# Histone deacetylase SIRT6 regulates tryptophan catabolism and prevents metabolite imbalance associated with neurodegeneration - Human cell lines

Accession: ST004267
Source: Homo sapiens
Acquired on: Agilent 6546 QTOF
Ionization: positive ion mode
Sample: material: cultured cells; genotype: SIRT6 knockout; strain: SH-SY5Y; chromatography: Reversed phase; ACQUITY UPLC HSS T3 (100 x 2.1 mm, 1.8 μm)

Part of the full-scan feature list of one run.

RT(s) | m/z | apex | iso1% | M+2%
124 | 267.268 | 2.3e4 | - | -
124 | 720.016 | 2.1e4 | - | -
124 | 148.935 | 1.8e4 | - | -
125 | 154.047 | 1.5e5 | - | -
125 | 146.117 | 1.1e5 | - | -
125 | 293.170 | 1.0e5 | - | -
125 | 132.065 | 9.9e4 | - | -
125 | 134.045 | 7.7e4 | - | -
125 | 257.247 | 5.6e4 | 21 | -
125 | 126.055 | 4.9e4 | - | -
125 | 212.043 | 4.6e4 | - | -
125 | 233.042 | 4.3e4 | - | -
125 | 102.091 | 4.1e4 | - | -
125 | 122.081 | 3.8e4 | - | -
125 | 142.939 | 3.7e4 | - | -
125 | 211.144 | 3.7e4 | - | -
125 | 620.935 | 3.6e4 | - | -
125 | 90.976 | 2.5e4 | - | -
125 | 106.026 | 2.4e4 | - | -
125 | 151.035 | 2.4e4 | - | -
125 | 90.055 | 2.4e4 | - | -
125 | 329.041 | 2.2e4 | - | -
125 | 154.880 | 2.1e4 | - | -
125 | 164.920 | 2.0e4 | - | -
125 | 640.854 | 2.0e4 | - | -
125 | 618.873 | 2.0e4 | - | -
125 | 173.078 | 1.9e4 | - | -
126 | 216.030 | 1.1e5 | - | -
126 | 369.007 | 9.8e4 | - | -
126 | 189.073 | 9.2e4 | - | -
126 | 199.033 | 7.4e4 | - | -
126 | 218.055 | 7.0e4 | - | -
126 | 325.043 | 5.8e4 | - | -
126 | 239.237 | 4.9e4 | - | -
126 | 606.919 | 4.0e4 | - | -
126 | 545.958 | 3.9e4 | - | -
126 | 106.050 | 3.8e4 | - | -
126 | 177.050 | 3.8e4 | - | -
126 | 124.038 | 2.7e4 | - | -
126 | 152.070 | 2.4e4 | - | -
126 | 269.160 | 2.2e4 | - | -
126 | 527.955 | 1.9e4 | - | -
127 | 766.038 | 1.5e5 | - | -
127 | 392.034 | 1.4e5 | - | -
127 | 178.993 | 1.3e5 | - | -
127 | 245.113 | 1.1e5 | - | -
127 | 304.161 | 7.3e4 | - | -
127 | 371.113 | 6.6e4 | - | -
127 | 641.014 | 5.2e4 | - | -
127 | 768.037 | 5.2e4 | - | -
127 | 823.997 | 5.0e4 | - | -
127 | 248.076 | 4.3e4 | - | -
127 | 825.994 | 4.0e4 | - | -
127 | 397.165 | 3.3e4 | - | -
127 | 277.103 | 3.2e4 | - | -
127 | 180.069 | 2.6e4 | - | -
127 | 377.203 | 2.5e4 | - | -
127 | 149.064 | 2.3e4 | - | -
129 | 619.032 | 1.4e5 | - | -
129 | 178.086 | 9.5e4 | - | -
129 | 630.022 | 8.5e4 | - | -
129 | 102.999 | 4.3e4 | - | -
130 | 191.048 | 1.0e5 | - | -
130 | 702.071 | 9.9e4 | - | -
130 | 119.082 | 9.3e4 | - | -
130 | 192.032 | 8.7e4 | - | -
130 | 391.193 | 3.1e4 | - | -
130 | 203.102 | 3.0e4 | - | -
130 | 184.058 | 2.0e4 | - | -
131 | 130.086 | 1.3e5 | - | -
131 | 162.050 | 7.3e4 | - | -
131 | 186.112 | 5.6e4 | - | -
131 | 173.092 | 3.9e4 | - | -
131 | 612.071 | 3.8e4 | - | -
131 | 317.182 | 3.2e4 | - | -
131 | 590.089 | 2.7e4 | - | -
131 | 230.113 | 2.4e4 | - | -
132 | 360.083 | 1.5e5 | - | -
132 | 993.181 | 1.3e5 | - | -
132 | 667.167 | 1.2e5 | 30 | -
132 | 280.139 | 1.0e5 | - | -
132 | 145.133 | 7.2e4 | - | -
132 | 102.128 | 4.0e4 | - | -
132 | 310.128 | 4.0e4 | - | -
132 | 168.065 | 4.0e4 | - | -
132 | 247.140 | 3.4e4 | - | -
132 | 158.117 | 3.2e4 | - | -
132 | 219.133 | 2.6e4 | - | -
134 | 189.087 | 1.0e5 | - | -
134 | 627.174 | 8.7e4 | - | -
134 | 400.171 | 6.5e4 | - | -
134 | 331.132 | 6.4e4 | - | -
134 | 179.048 | 5.8e4 | - | -
134 | 260.160 | 4.5e4 | - | -
134 | 183.094 | 4.3e4 | - | -
134 | 375.198 | 3.4e4 | - | -
134 | 246.145 | 3.2e4 | - | -
134 | 175.108 | 3.0e4 | - | -
134 | 311.124 | 2.3e4 | - | -
134 | 201.123 | 2.2e4 | - | -
